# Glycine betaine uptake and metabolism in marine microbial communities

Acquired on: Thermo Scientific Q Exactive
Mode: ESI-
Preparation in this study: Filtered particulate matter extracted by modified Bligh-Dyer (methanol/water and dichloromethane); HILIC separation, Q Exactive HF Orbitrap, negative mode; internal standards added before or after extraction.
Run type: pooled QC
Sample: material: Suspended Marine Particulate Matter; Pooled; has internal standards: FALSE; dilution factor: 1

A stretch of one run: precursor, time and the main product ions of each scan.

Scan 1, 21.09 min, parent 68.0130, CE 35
mass = 50.0024 65.9973 68.0130
RA = 0.68 0.04 1.00

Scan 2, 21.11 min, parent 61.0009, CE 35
mass = 60.9919
RA = 1.00

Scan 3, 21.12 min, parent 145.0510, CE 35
mass = 64.0180 65.0133 77.0133 118.0400 145.0511
RA = 0.07 0.08 0.12 1.00 0.32

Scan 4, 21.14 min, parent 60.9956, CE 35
mass = 60.9919
RA = 1.00

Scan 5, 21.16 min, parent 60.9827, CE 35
mass = 60.9919
RA = 1.00

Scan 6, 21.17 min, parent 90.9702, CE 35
mass = 50.0024 58.8944 64.0181 65.0132 74.9896 90.9702
RA = 0.57 0.02 0.07 0.02 0.52 1.00

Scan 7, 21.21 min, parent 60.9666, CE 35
mass = 60.9919
RA = 1.00

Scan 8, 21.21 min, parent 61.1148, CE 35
mass = 60.9919
RA = 1.00

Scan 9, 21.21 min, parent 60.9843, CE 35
mass = 60.9919
RA = 1.00

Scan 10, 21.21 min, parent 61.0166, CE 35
mass = 60.9918
RA = 1.00

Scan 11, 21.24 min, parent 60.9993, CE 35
mass = 60.9919
RA = 1.00

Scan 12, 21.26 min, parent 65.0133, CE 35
mass = 63.0546 65.0133
RA = 0.01 1.00

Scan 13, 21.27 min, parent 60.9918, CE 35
mass = 60.9919
RA = 1.00

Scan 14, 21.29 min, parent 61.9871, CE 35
mass = 61.9871 61.9950
RA = 1.00 0.17

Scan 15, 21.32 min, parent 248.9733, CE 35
mass = 217.7153 248.9732
RA = 0.01 1.00

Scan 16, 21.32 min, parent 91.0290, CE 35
mass = 50.0024 59.9660 64.0055 64.0180 74.9896 91.0290
RA = 0.49 0.06 0.03 0.05 0.59 1.00

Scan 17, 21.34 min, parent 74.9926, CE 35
mass = 59.9661 74.9926
RA = 0.02 1.00

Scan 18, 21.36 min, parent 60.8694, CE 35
mass = 60.9918
RA = 1.00

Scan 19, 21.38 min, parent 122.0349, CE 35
mass = 54.9608 68.9733 78.9914 79.0289 82.0159 94.0286 95.0240 122.0349
RA = 0.12 0.14 0.15 0.29 0.16 0.18 0.28 1.00

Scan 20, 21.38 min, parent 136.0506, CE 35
mass = 67.0288 95.9650 96.0316 106.0400 109.9410 118.0398 136.0507
RA = 0.33 0.22 0.42 0.27 0.57 0.52 1.00

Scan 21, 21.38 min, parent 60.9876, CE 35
mass = 60.9919
RA = 1.00

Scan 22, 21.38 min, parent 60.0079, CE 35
mass = 59.9840 60.0078
RA = 1.00 0.62

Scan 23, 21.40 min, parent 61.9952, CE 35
mass = 61.9871 61.9951
RA = 1.00 0.18

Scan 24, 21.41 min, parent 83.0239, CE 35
mass = 56.0003 65.0133 68.0003 83.0239
RA = 0.01 0.01 0.02 1.00

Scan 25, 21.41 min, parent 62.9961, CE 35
mass = 62.9961
RA = 1.00

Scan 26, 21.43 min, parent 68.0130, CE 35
mass = 50.0024 65.9973 68.0130
RA = 0.68 0.03 1.00

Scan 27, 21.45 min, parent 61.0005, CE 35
mass = 60.9919
RA = 1.00

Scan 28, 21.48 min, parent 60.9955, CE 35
mass = 60.9919
RA = 1.00

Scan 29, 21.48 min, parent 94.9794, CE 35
mass = 76.9688 94.9795
RA = 1.00 0.47

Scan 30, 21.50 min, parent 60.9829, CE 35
mass = 60.9918
RA = 1.00

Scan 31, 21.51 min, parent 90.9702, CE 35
mass = 50.0024 60.9440 74.9895 82.0357
RA = 1.00 0.19 0.52 0.18

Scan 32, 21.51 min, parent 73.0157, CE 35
mass = 56.0130 57.9922 59.0126 60.0168 73.0157
RA = 0.03 0.13 0.02 0.01 1.00

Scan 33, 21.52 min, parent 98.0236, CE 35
mass = 52.0181 66.0085 68.0130 70.0286 74.0457 80.0129 80.0242 98.0236
RA = 0.02 0.02 0.04 0.03 0.01 0.05 0.03 1.00

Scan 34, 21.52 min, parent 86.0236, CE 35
mass = 57.9921 59.9111 68.0130 73.9346 86.0236
RA = 0.06 0.03 0.06 0.03 1.00

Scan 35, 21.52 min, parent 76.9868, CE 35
mass = 59.9840 76.9868
RA = 1.00 0.04

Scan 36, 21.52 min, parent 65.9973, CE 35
mass = 65.9570 65.9695 65.9973 66.0085
RA = 0.01 0.01 1.00 0.78

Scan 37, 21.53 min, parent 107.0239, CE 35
mass = 64.0054 65.0133 65.9973 66.0086 107.0239
RA = 0.10 1.00 0.19 0.05 0.20

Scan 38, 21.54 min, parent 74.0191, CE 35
mass = 57.9922 59.9840
RA = 1.00 0.09

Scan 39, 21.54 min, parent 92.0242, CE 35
mass = 50.0023 64.0181 65.0133 92.0242
RA = 0.06 0.04 1.00 0.37

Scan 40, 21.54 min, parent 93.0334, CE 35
mass = 64.0054 65.0133 65.0385 65.9973 66.0086 93.0334
RA = 0.07 0.67 0.03 0.28 0.04 1.00

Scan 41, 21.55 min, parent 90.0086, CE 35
mass = 62.9651 66.9432 90.0086
RA = 0.01 0.01 1.00

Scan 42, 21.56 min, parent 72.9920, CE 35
mass = 56.0129 57.9922 59.0126 72.9919
RA = 0.24 1.00 0.10 0.71

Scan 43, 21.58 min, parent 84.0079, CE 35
mass = 65.0839 72.8931 84.0079
RA = 0.26 0.31 1.00

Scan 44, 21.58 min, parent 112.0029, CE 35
mass = 50.0024 57.9813 68.0129 70.0286 78.9711 79.0540 82.0398 97.0272 112.0029
RA = 0.22 0.27 0.85 0.56 0.23 0.23 0.28 0.26 1.00

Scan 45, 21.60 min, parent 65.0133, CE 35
mass = 64.0055 64.9857 65.0133
RA = 0.05 0.01 1.00
